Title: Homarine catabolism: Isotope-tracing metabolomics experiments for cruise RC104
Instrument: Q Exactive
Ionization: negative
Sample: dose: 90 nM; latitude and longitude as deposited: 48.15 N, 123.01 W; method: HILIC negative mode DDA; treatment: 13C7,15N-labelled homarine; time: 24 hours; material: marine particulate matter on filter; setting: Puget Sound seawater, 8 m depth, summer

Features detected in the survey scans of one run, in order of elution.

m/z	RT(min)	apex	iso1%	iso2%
319.191	1.64	1.4e4	-	-
121.065	1.64	1.4e4	-	-
132.019	1.64	1.4e4	-	-
377.233	1.66	1.1e5	27	-
449.203	1.66	1.1e5	25	-
321.171	1.66	7.9e4	-	-
293.139	1.66	3.7e4	-	-
389.197	1.66	2.6e4	-	-
212.123	1.66	1.4e4	-	-
309.207	1.68	1.2e5	-	-
206.078	1.68	7.0e4	-	-
308.195	1.68	6.1e4	-	-
173.117	1.68	4.6e4	-	-
173.005	1.68	4.5e4	-	-
335.223	1.68	3.2e4	-	-
167.107	1.68	2.6e4	-	-
275.129	1.68	2.5e4	-	-
282.179	1.68	2.3e4	-	-
221.082	1.68	2.0e4	-	-
213.149	1.68	1.5e4	-	-
207.138	1.68	1.5e4	-	-
61.005	1.68	1.4e4	-	-
364.185	1.68	1.4e4	-	-
125.060	1.68	1.4e4	-	-
313.144	1.70	3.3e4	-	-
335.186	1.70	2.4e4	-	-
61.014	1.70	1.9e4	-	-
324.190	1.70	1.8e4	-	-
175.112	1.70	1.8e4	-	-
178.095	1.70	1.6e4	-	-
191.107	1.70	1.5e4	-	-
207.029	1.70	1.4e4	-	-
319.155	1.73	3.5e4	-	-
199.097	1.73	3.1e4	-	-
271.086	1.73	3.0e4	-	-
263.129	1.73	2.2e4	-	-
237.149	1.73	2.0e4	-	-
163.112	1.73	1.5e4	-	-
295.191	1.73	1.4e4	-	-
61.020	1.73	1.4e4	-	-
